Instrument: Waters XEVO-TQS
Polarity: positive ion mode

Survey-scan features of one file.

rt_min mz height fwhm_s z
0.39 160.345 3.4e6 65 -
0.56 203.100 3.8e6 37 -
0.70 149.400 3.5e6 45 -
0.90 180.442 3.5e6 55 -
1.31 181.082 3.5e6 104 -
1.34 262.945 5.5e6 12 -
1.34 262.881 5.0e6 12 -
1.34 180.506 3.7e6 47 -
1.34 180.890 3.4e6 24 -
1.34 263.073 3.4e6 18 -
1.48 163.993 3.4e6 12 -
1.51 164.121 5.5e6 12 -
1.51 163.865 5.1e6 20 -
1.51 163.801 5.1e6 12 -
1.51 163.929 5.1e6 12 -
1.51 164.185 4.6e6 10 -
1.51 163.737 4.2e6 14 -
1.51 164.249 4.1e6 12 -
1.51 164.057 4.0e6 31 -
1.55 163.481 4.1e6 10 -
1.55 163.609 3.8e6 12 -
1.55 134.359 3.6e6 24 -
1.58 190.491 3.4e6 43 -
1.78 256.801 5.1e6 10 -
2.09 348.008 9.6e6 16 -
2.09 347.944 8.7e6 14 -
2.09 347.688 8.6e6 14 -
2.09 348.072 8.6e6 14 -
2.09 347.816 8.4e6 14 -
2.09 347.496 8.1e6 14 -
2.09 347.560 8.0e6 16 -
2.09 347.752 8.0e6 14 -
2.09 348.136 7.2e6 14 -
2.09 347.432 6.4e6 14 -
2.09 348.200 4.9e6 16 -
2.09 347.368 4.6e6 14 -
2.12 347.880 8.0e6 14 -
2.12 347.624 7.8e6 14 -
2.12 348.264 4.6e6 10 -
2.12 178.970 3.4e6 24 -
3.21 175.770 3.4e6 35 -
3.25 160.025 3.3e6 128 -
3.31 139.799 3.7e6 29 -
3.35 116.373 6.3e6 171 -
4.10 142.551 3.7e6 14 -
4.40 75.026 4.2e6 12 -
4.50 180.570 4.1e6 108 -
4.54 139.991 3.5e6 122 -
4.78 139.415 3.4e6 75 -
4.88 120.982 3.4e6 55 -
4.88 114.837 3.4e6 59 -
4.91 117.589 5.2e6 43 -
4.95 219.358 3.6e6 18 -
4.95 175.898 3.5e6 94 -
4.98 176.026 3.5e6 114 -
5.05 118.357 3.4e6 143 -
5.12 139.479 3.8e6 59 -
5.15 118.293 5.4e6 75 -
5.15 178.842 3.4e6 18 -
5.18 302.052 5.1e6 8 -
5.18 301.668 4.4e6 8 -
5.29 117.525 4.2e6 163 -
5.29 278.370 3.4e6 31 -
5.32 202.204 4.2e6 29 -
5.32 202.076 3.7e6 20 -
5.32 202.396 3.5e6 20 -
5.35 201.756 4.8e6 20 -
5.35 201.820 4.7e6 16 -
5.39 201.884 5.8e6 16 -
5.39 202.012 5.3e6 24 -
5.39 202.140 4.5e6 22 -
5.39 201.692 3.9e6 16 -
5.39 202.268 3.4e6 20 -
5.42 219.102 6.9e6 29 -
5.42 201.948 6.7e6 16 -
5.42 201.564 4.1e6 14 -
5.45 201.628 4.1e6 18 -
5.62 190.363 3.3e6 14 -
5.66 181.082 3.4e6 45 -
5.69 217.245 8.2e6 29 -
5.69 216.605 8.1e6 29 -
5.69 216.797 7.6e6 35 -
5.69 216.669 7.6e6 39 -
5.69 216.541 7.5e6 10 -
5.69 216.925 7.2e6 41 -
5.69 217.117 6.8e6 45 -
5.69 194.780 6.5e6 39 -
5.69 194.844 4.8e6 75 -
5.69 195.292 4.1e6 37 -
5.69 217.309 4.1e6 51 -
5.69 195.228 3.8e6 33 -
5.73 216.733 9.8e6 33 -
5.73 217.053 8.6e6 29 -
5.73 216.989 7.7e6 31 -
5.73 194.716 6.8e6 37 -
5.73 216.861 6.7e6 41 -
5.73 216.477 6.1e6 31 -
5.73 195.036 4.8e6 43 -
5.73 194.588 4.3e6 39 -
5.73 171.098 3.9e6 35 -
5.73 194.524 3.5e6 37 -
5.76 194.908 4.6e6 37 -
5.79 194.652 4.4e6 37 -
5.79 131.671 3.6e6 39 -
5.79 121.110 3.4e6 59 -
5.83 268.257 2.9e7 8 -
5.83 135.959 8.0e6 8 -
5.83 136.023 6.9e6 8 -
5.83 133.143 4.9e6 155 -
5.83 147.288 4.5e6 41 -
5.83 74.450 3.4e6 69 -
5.83 142.423 3.3e6 35 -
5.86 267.809 3.9e7 8 -
5.86 268.065 3.9e7 8 -
5.86 268.001 3.9e7 8 -
5.86 267.745 3.8e7 8 -
5.86 267.873 3.8e7 8 -
5.86 268.129 3.8e7 8 -
5.86 267.617 3.7e7 8 -
5.86 267.937 3.7e7 8 -
5.86 267.681 3.6e7 8 -
5.86 267.553 3.4e7 8 -
5.86 267.489 3.1e7 8 -
5.86 268.193 3.1e7 8 -
5.86 267.425 2.6e7 8 -
5.86 268.321 2.0e7 8 -
5.86 217.181 6.4e6 33 -
5.90 194.972 6.4e6 31 -
5.90 195.164 5.6e6 31 -
5.93 195.100 5.5e6 43 -
5.96 142.999 7.3e6 53 -
5.96 143.319 4.0e6 80 -
6.00 142.743 6.2e6 80 -
6.00 143.383 3.3e6 55 -
6.03 143.255 5.7e6 63 -
6.03 180.954 4.4e6 55 -
6.07 142.551 6.2e6 55 -
6.10 143.191 6.6e6 63 -
6.13 142.487 4.7e6 118 -
6.13 175.962 3.6e6 8 -
6.17 142.935 6.0e6 94 -
6.17 139.671 4.1e6 49 -
6.20 138.903 3.5e6 45 -
6.24 142.871 7.8e6 69 -
6.24 142.679 6.4e6 71 -
6.30 143.063 7.0e6 157 -
6.30 143.127 5.6e6 157 -
6.41 142.807 6.4e6 149 -
6.41 163.737 3.4e6 71 -
6.44 142.615 7.5e6 71 -
6.44 120.918 3.4e6 51 -
6.47 158.233 6.6e6 88 -
6.47 195.100 3.6e6 39 -
6.51 202.844 3.7e6 59 -
6.54 162.329 4.4e6 49 -
6.54 139.543 3.7e6 27 -
6.54 161.817 3.7e6 20 -
6.54 131.991 3.7e6 14 -
6.58 279.202 4.8e6 163 -
6.61 74.770 4.2e6 126 -
6.61 179.034 4.0e6 53 -
6.61 150.424 3.6e6 61 -
6.61 159.385 3.4e6 14 -
6.64 191.195 4.9e6 98 -
6.64 163.801 4.2e6 63 -
6.64 74.514 3.8e6 114 -
6.64 75.218 3.4e6 110 -
6.68 239.967 5.0e6 39 -
6.68 239.775 4.2e6 41 -
6.68 256.929 3.8e6 12 -
6.68 239.583 3.7e6 27 -
6.71 239.071 2.1e7 14 -
6.71 238.879 1.9e7 14 -
6.71 239.135 1.9e7 14 -
6.71 238.943 1.8e7 14 -
6.71 238.815 1.7e7 16 -
6.71 239.007 1.7e7 16 -
6.71 238.751 1.5e7 14 -
6.71 239.199 1.5e7 16 -
6.71 260.833 1.4e7 12 -
6.71 261.025 1.4e7 12 -
6.71 239.263 1.4e7 14 -
6.71 261.153 1.4e7 12 -
6.71 260.705 1.4e7 14 -
6.71 260.641 1.4e7 12 -
6.71 238.559 1.3e7 16 -
6.71 260.513 1.2e7 12 -
6.71 260.897 1.2e7 14 -
6.71 260.769 1.2e7 16 -
6.71 260.577 1.2e7 14 -
6.71 261.217 1.2e7 14 -
6.71 239.327 1.2e7 16 -
6.71 238.495 8.8e6 18 -
6.71 261.345 7.5e6 12 -
6.71 238.431 7.0e6 16 -
6.71 239.839 5.3e6 16 -
6.71 240.095 4.5e6 31 -
6.71 239.519 4.3e6 16 -
6.71 240.287 3.7e6 10 -
6.75 238.687 1.7e7 14 -
6.75 260.961 1.5e7 12 -
6.75 238.623 1.3e7 14 -
6.75 261.089 1.3e7 12 -
6.75 261.281 7.5e6 16 -
6.75 260.449 6.7e6 16 -
6.75 173.658 6.2e6 22 -
6.75 190.555 5.6e6 86 -
6.75 240.031 4.2e6 18 -
6.75 239.903 3.8e6 37 -
6.75 133.271 3.7e6 10 -
6.75 179.098 3.4e6 47 -
6.75 240.351 3.4e6 14 -
6.75 239.711 3.3e6 24 -
6.75 240.159 3.3e6 37 -
6.78 239.391 8.4e6 16 -
6.78 239.455 5.3e6 16 -
6.85 164.121 4.9e6 88 -
6.85 114.709 3.5e6 22 -
6.88 279.330 3.9e6 20 -
6.92 125.206 4.1e6 24 -
6.92 147.352 3.9e6 37 -
6.95 75.090 4.0e6 77 -
6.95 124.950 3.8e6 35 -
6.95 163.673 3.7e6 71 -
6.95 452.976 3.5e6 20 -
6.98 176.090 3.7e6 12 -
6.98 256.737 3.4e6 14 -
6.98 124.694 3.4e6 37 -
7.02 183.771 9.9e6 55 -
7.05 183.835 1.2e7 49 -
7.05 183.963 1.0e7 55 -
7.05 190.427 5.3e6 94 -
7.05 75.026 5.2e6 122 -
7.05 178.970 3.4e6 22 -
7.09 184.155 1.1e7 55 -
7.09 202.908 4.1e6 16 -
7.09 120.790 3.8e6 61 -
7.09 143.960 3.4e6 22 -
7.12 184.091 1.1e7 57 -
7.12 184.027 1.0e7 55 -
7.12 183.899 1.0e7 57 -
7.12 184.283 8.3e6 55 -
7.12 183.579 8.1e6 33 -
7.12 184.347 7.2e6 57 -
7.15 183.707 1.1e7 43 -
7.15 190.363 4.1e6 43 -
7.15 121.878 4.1e6 67 -
7.15 74.514 3.9e6 31 -
7.15 124.758 3.7e6 29 -
7.15 115.157 3.5e6 12 -
7.19 183.643 1.1e7 47 -
7.19 125.078 4.2e6 27 -
7.19 163.993 4.0e6 41 -
7.19 453.040 3.8e6 29 -
7.22 184.219 1.0e7 51 -
7.22 183.515 6.4e6 73 -
7.22 125.142 4.6e6 31 -
7.22 74.578 4.2e6 143 -
7.22 75.154 4.0e6 61 -
7.22 124.822 3.8e6 33 -
7.26 183.451 5.0e6 43 -
7.26 175.322 4.7e6 84 -
7.26 74.450 3.4e6 59 -
7.29 184.411 5.7e6 39 -
7.29 74.898 4.6e6 96 -
7.29 114.965 4.4e6 145 -
7.29 124.630 4.0e6 33 -
7.32 110.613 8.8e6 41 -
7.32 204.060 6.5e6 27 -
7.32 203.804 6.5e6 31 -
7.32 204.124 5.7e6 35 -
7.32 122.198 4.0e6 73 -
7.32 120.918 3.8e6 10 -
7.36 111.253 9.8e6 35 -
7.36 121.110 4.9e6 51 -
7.36 203.676 4.7e6 20 -
7.36 120.854 4.1e6 86 -
7.36 203.612 4.0e6 31 -
7.36 121.686 3.9e6 43 -
7.36 219.294 3.6e6 51 -
7.39 110.933 1.3e7 37 -
7.39 203.932 8.4e6 18 -
7.39 111.317 6.6e6 41 -
7.39 203.740 6.1e6 39 -
7.39 204.188 5.9e6 27 -
7.39 203.868 5.3e6 31 -
7.39 203.996 5.3e6 41 -
7.39 121.750 4.8e6 41 -
7.39 174.234 4.5e6 135 -
7.43 111.061 1.1e7 35 -
7.43 110.869 1.1e7 39 -
7.43 204.252 6.3e6 31 -
7.43 157.337 5.2e6 108 -
7.43 452.976 4.6e6 35 -
7.46 110.997 1.4e7 35 -
7.46 110.741 1.3e7 27 -
7.46 111.125 1.2e7 33 -
7.46 111.189 1.1e7 37 -
7.46 110.805 1.0e7 39 -
7.46 110.677 1.0e7 33 -
7.46 110.485 8.2e6 35 -
7.46 665.985 5.0e6 29 -
7.46 295.012 4.6e6 29 -
7.46 133.079 4.4e6 90 -
7.46 142.551 4.4e6 16 -
7.46 138.583 3.5e6 33 -
7.49 283.043 3.2e7 10 -
7.49 282.915 3.2e7 8 -
7.49 283.171 2.8e7 8 -
7.49 282.787 2.7e7 10 -
7.49 282.723 2.7e7 10 -
7.49 282.851 2.6e7 12 -
7.49 282.979 2.5e7 10 -
7.49 283.107 2.5e7 10 -
7.49 283.235 2.4e7 10 -
7.49 282.659 2.4e7 8 -
7.49 283.299 2.2e7 8 -
7.49 282.531 2.2e7 8 -
7.49 282.595 2.0e7 10 -
7.49 304.740 1.8e7 8 -
7.49 304.612 1.8e7 8 -
7.49 300.196 1.7e7 8 -
7.49 304.804 1.7e7 10 -
7.49 282.467 1.7e7 8 -
7.49 304.996 1.7e7 8 -
7.49 304.932 1.7e7 8 -
7.49 300.068 1.6e7 10 -
7.49 299.940 1.6e7 8 -
7.49 283.363 1.6e7 8 -
7.49 299.876 1.6e7 14 -
7.49 299.748 1.5e7 8 -
7.49 304.676 1.5e7 10 -
7.49 304.868 1.4e7 12 -
7.49 305.188 1.4e7 10 -
7.49 299.684 1.4e7 10 -
7.49 305.060 1.4e7 10 -
7.49 299.812 1.4e7 10 -
7.49 300.004 1.4e7 14 -
7.49 300.132 1.3e7 10 -
7.49 305.252 1.3e7 14 -
7.49 305.124 1.3e7 10 -
7.49 299.620 1.2e7 10 -
7.49 300.324 1.2e7 8 -
7.49 300.260 1.1e7 14 -
7.49 304.548 1.1e7 10 -
7.49 300.388 9.6e6 12 -
7.49 299.556 9.6e6 14 -
7.49 305.316 9.3e6 10 -
7.49 304.484 9.1e6 8 -
7.49 110.549 8.0e6 41 -
7.49 283.427 7.9e6 10 -
7.49 300.452 6.9e6 10 -
7.49 299.492 6.7e6 10 -
7.49 283.491 5.9e6 8 -
7.49 665.857 5.7e6 37 -
7.49 159.321 5.4e6 92 -
7.49 164.249 3.8e6 27 -
7.49 452.720 3.8e6 47 -
7.49 120.790 3.6e6 14 -
7.53 108.821 1.0e7 12 -
7.53 109.013 9.7e6 14 -
7.53 108.885 9.6e6 14 -
7.53 109.141 8.8e6 16 -
7.53 109.077 8.8e6 12 -
7.53 108.693 8.3e6 14 -
7.53 108.629 7.6e6 12 -
7.53 109.205 7.4e6 12 -
7.53 108.565 7.3e6 12 -
7.53 109.269 6.5e6 12 -
7.53 121.942 5.4e6 86 -
7.53 74.834 5.3e6 131 -
7.53 110.421 5.1e6 20 -
7.53 122.006 4.8e6 112 -
7.53 453.296 3.9e6 20 -
7.53 182.555 3.6e6 16 -
7.56 108.949 8.7e6 14 -
7.56 108.757 7.1e6 14 -
7.56 109.333 5.5e6 8 -
7.56 108.501 4.1e6 12 -
7.56 191.259 4.1e6 59 -
7.56 453.168 4.0e6 51 -
7.56 143.896 3.4e6 22 -
7.60 665.793 5.4e6 43 -
7.60 665.921 4.0e6 43 -
7.60 74.514 4.0e6 22 -
7.60 452.848 4.0e6 51 -
7.63 666.113 5.5e6 53 -
7.63 666.049 5.2e6 41 -
7.63 452.912 4.2e6 61 -
7.63 149.400 3.7e6 31 -
7.66 187.803 8.8e6 29 -
7.66 534.391 8.8e6 29 -
7.66 188.315 7.1e6 35 -
7.66 189.211 5.6e6 37 -
7.66 666.241 4.5e6 43 -
7.66 278.434 4.3e6 22 -
7.66 666.369 4.1e6 37 -
7.66 189.147 3.7e6 16 -
7.70 534.071 1.2e7 24 -
7.70 533.751 1.1e7 20 -
